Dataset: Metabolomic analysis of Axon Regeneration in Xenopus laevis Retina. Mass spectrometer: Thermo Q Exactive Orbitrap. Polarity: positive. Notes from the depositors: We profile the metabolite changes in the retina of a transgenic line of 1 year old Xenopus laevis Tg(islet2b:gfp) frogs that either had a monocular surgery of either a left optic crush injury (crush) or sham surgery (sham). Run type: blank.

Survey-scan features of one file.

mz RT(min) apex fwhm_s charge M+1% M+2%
88.113 13.02 7.5e4 3 - - -
79.990 13.02 7.4e4 3 - - -
86.097 13.02 4.7e4 3 - - -
95.061 13.02 4.0e4 3 - - -
81.045 13.02 3.1e4 5 - - -
102.092 13.02 3.0e4 3 - - -
90.092 13.02 2.7e4 9 - - -
97.076 13.02 2.6e4 6 - - -
123.079 13.02 2.1e4 5 - - -
102.128 13.04 2.1e5 4 1 7 -
106.046 13.04 3.3e4 3 - - -
113.108 13.08 4.1e5 9 - - -
127.123 13.08 2.1e5 6 - - -
208.039 13.08 1.2e5 8 - - -
167.013 13.08 7.7e4 8 - - -
327.250 13.08 4.4e4 6 - - -
226.951 13.08 4.3e4 6 - - -
355.281 13.08 3.8e4 6 - - -
148.993 13.08 3.3e4 6 - - -
74.097 13.11 2.8e5 5 - - -
168.157 13.11 3.0e4 5 - - -
105.043 13.13 4.1e5 4 - - -
102.128 13.18 4.1e5 3 1 6 -
83.061 13.18 2.1e5 3 - - -
88.113 13.18 1.4e5 3 - - -
79.990 13.18 9.6e4 3 - - -
86.097 13.18 8.0e4 3 - - -
81.045 13.18 6.0e4 3 - - -
97.076 13.18 4.2e4 3 - - -
100.112 13.18 3.5e4 3 - - -
101.108 13.18 2.9e4 10 - - -
79.990 13.23 1.1e5 5 - - -
95.061 13.23 9.4e4 10 - - -
83.061 13.24 1.9e5 5 - - -
86.097 13.24 7.7e4 5 - - -
208.039 13.24 7.1e4 8 - - -
81.045 13.24 5.3e4 5 - - -
102.092 13.24 5.3e4 5 - - -
97.076 13.24 4.4e4 5 - - -
105.111 13.24 3.7e4 5 - - -
90.092 13.26 4.7e4 6 - - -
88.076 13.26 2.5e4 5 - - -
144.982 13.28 9.9e5 7 1 6 69
74.097 13.34 7.2e5 5 - - -
104.107 13.40 6.5e5 5 - - -
95.061 13.40 8.3e4 2 - - -
86.097 13.40 7.9e4 5 - - -
97.076 13.40 5.3e4 5 - - -
90.092 13.40 4.8e4 5 - - -
123.079 13.40 3.8e4 5 - - -
106.046 13.40 3.3e4 6 - - -
99.092 13.40 2.8e4 5 - - -
101.108 13.40 2.7e4 6 - - -
83.061 13.42 2.1e5 4 - - -
79.990 13.42 8.4e4 4 - - -
81.045 13.42 5.6e4 5 - - -
468.389 13.42 3.2e4 5 - - -
280.096 13.43 9.9e5 10 - - -
113.108 13.43 8.3e5 5 - - -
215.125 13.43 6.9e5 8 - - -
208.039 13.43 9.7e4 4 - - -
181.988 13.43 3.2e4 9 - - -
391.193 13.49 3.1e5 4 1 25 -
167.154 13.49 3.1e5 22 - - -
301.075 13.49 3.0e5 7 1 18 -
173.078 13.49 1.3e5 4 - - -
167.013 13.49 1.3e5 4 - - -
280.087 13.49 1.2e5 8 - - -
114.111 13.49 1.1e5 4 - - -
187.094 13.49 9.2e4 7 - - -
255.156 13.49 9.1e4 7 - - -
341.266 13.49 8.9e4 8 - - -
216.129 13.49 8.8e4 7 - - -
155.118 13.49 8.6e4 7 - - -
213.109 13.49 8.4e4 8 - - -
229.141 13.49 8.0e4 4 - - -
184.144 13.49 6.8e4 4 - - -
151.035 13.49 6.4e4 4 - - -
201.110 13.49 5.4e4 7 - - -
171.149 13.49 5.2e4 7 - - -
226.951 13.49 5.1e4 4 - - -
158.964 13.49 3.6e4 4 - - -
146.117 13.49 3.3e4 7 - - -
279.065 13.49 3.3e4 4 - - -
227.125 13.49 3.3e4 8 - - -
215.098 13.49 2.8e4 7 - - -
132.102 13.49 2.6e4 4 - - -
171.099 13.49 2.6e4 7 - - -
273.167 13.55 9.9e5 4 - - -
263.088 13.55 8.7e5 4 - - -
105.043 13.58 7.8e5 6 - - -
86.097 13.58 1.3e5 7 - - -
102.092 13.58 8.1e4 7 - - -
99.092 13.58 3.7e4 15 - - -
85.077 13.58 3.0e4 15 - - -
103.123 13.58 2.8e4 17 - - -
75.094 13.58 2.3e4 7 - - -
90.092 13.62 7.7e4 9 - - -
133.133 13.62 5.2e4 13 - - -
117.139 13.62 4.2e4 12 - - -
88.076 13.62 4.1e4 13 - - -
106.046 13.62 3.4e4 12 - - -
119.118 13.62 2.3e4 13 - - -
97.040 13.62 2.2e4 10 - - -
83.061 13.66 2.6e5 7 1 4 -
87.092 13.66 4.0e4 12 - - -
604.441 13.66 2.6e4 10 - - -
516.389 13.66 2.6e4 23 - - -
251.185 13.67 5.7e5 12 1 12 -
296.243 13.67 4.7e5 12 - - -
336.274 13.67 2.7e5 19 - - -
222.170 13.67 1.9e5 12 - - -
167.013 13.67 1.5e5 8 - - -
240.180 13.67 1.3e5 9 1 9 -
250.201 13.67 1.1e5 12 1 13 -
208.039 13.67 8.4e4 6 - - -
328.232 13.67 8.4e4 19 1 13 -
350.326 13.67 8.3e4 12 1 23 -
123.079 13.67 6.6e4 14 - - -
364.341 13.67 5.0e4 12 1 24 -
252.217 13.67 3.5e4 9 - - -
290.166 13.67 3.0e4 16 - - -
378.357 13.67 2.6e4 12 - - -
102.128 13.69 7.1e5 9 - - -
215.125 13.69 5.8e5 4 - - -
127.123 13.69 3.3e5 9 - - -
155.154 13.69 2.4e5 18 1 8 -
196.206 13.69 2.4e5 28 1 12 -
336.310 13.69 7.5e4 12 - - -
151.035 13.69 7.1e4 5 - - -
212.149 13.69 5.1e4 12 - - -
193.133 13.69 4.6e4 8 - - -
192.062 13.69 4.5e4 9 - - -
183.185 13.69 3.7e4 13 - - -
207.159 13.69 3.0e4 13 - - -
236.185 13.69 2.3e4 13 - - -
95.061 13.71 1.3e5 6 - - -
79.990 13.71 7.4e4 8 - - -
298.310 13.71 6.7e4 9 1 28 -
97.076 13.71 6.7e4 5 - - -
105.111 13.71 5.4e4 4 - - -
74.096 13.71 4.9e4 6 - - -
101.108 13.71 3.8e4 5 - - -
146.980 13.73 6.4e5 8 - - -
301.075 13.73 2.9e5 8 1 20 -
173.078 13.73 1.2e5 8 - - -
210.170 13.73 1.0e5 8 - - -
217.077 13.73 8.1e4 8 - - -
289.141 13.73 7.4e4 12 - - -
193.143 13.73 7.2e4 12 - - -
195.122 13.73 6.7e4 8 - - -
182.139 13.73 6.0e4 20 - - -
107.967 13.73 2.4e4 14 - - -
157.083 13.73 2.1e4 14 - - -
104.107 13.77 8.6e5 4 - - -
105.043 13.77 5.4e5 5 - - -
279.084 13.77 5.2e5 12 - - -
217.104 13.77 1.9e5 9 1 8 -
88.113 13.77 1.6e5 4 - - -
86.097 13.77 1.0e5 4 - - -
95.061 13.77 8.4e4 3 - - -
102.092 13.77 5.9e4 4 - - -
90.092 13.77 5.2e4 4 - - -
97.076 13.77 5.1e4 4 - - -
123.079 13.77 5.1e4 4 - - -
300.326 13.77 3.7e4 8 - - -
282.315 13.77 3.6e4 15 - - -
265.095 13.77 2.9e4 15 - - -
384.295 13.80 4.5e4 19 - - -
83.061 13.81 3.5e5 6 - - -
576.410 13.81 1.5e5 19 - - -
620.436 13.81 1.3e5 19 1 37 -
664.462 13.81 9.5e4 18 - - -
591.429 13.81 6.7e4 6 - - -
389.250 13.81 6.0e4 6 - - -
372.259 13.81 5.3e4 6 - - -
87.092 13.81 5.2e4 3 - - -
482.404 13.81 5.0e4 6 1 20 -
533.387 13.81 4.9e4 19 - - -
550.628 13.81 4.8e4 19 - - -
115.123 13.81 4.6e4 5 - - -
526.431 13.81 4.0e4 6 - - -
512.415 13.81 3.9e4 6 - - -
570.457 13.81 3.5e4 7 - - -
452.394 13.81 3.5e4 6 - - -
560.415 13.81 3.4e4 6 - - -
496.420 13.81 3.3e4 5 - - -
723.507 13.81 3.1e4 14 - - -
709.492 13.81 2.9e4 17 - - -
530.404 13.81 2.7e4 6 - - -
372.243 13.81 2.6e4 6 - - -
540.446 13.81 2.6e4 6 - - -
648.467 13.81 2.2e4 7 - - -
644.494 13.81 2.2e4 6 - - -
215.125 13.85 7.1e5 3 - - -
113.107 13.85 4.0e5 4 - - -
145.985 13.88 9.8e4 4 - - -
103.956 13.88 6.5e4 4 - - -
105.954 13.88 3.5e4 16 - - -
105.043 13.91 8.7e5 4 1 4 -
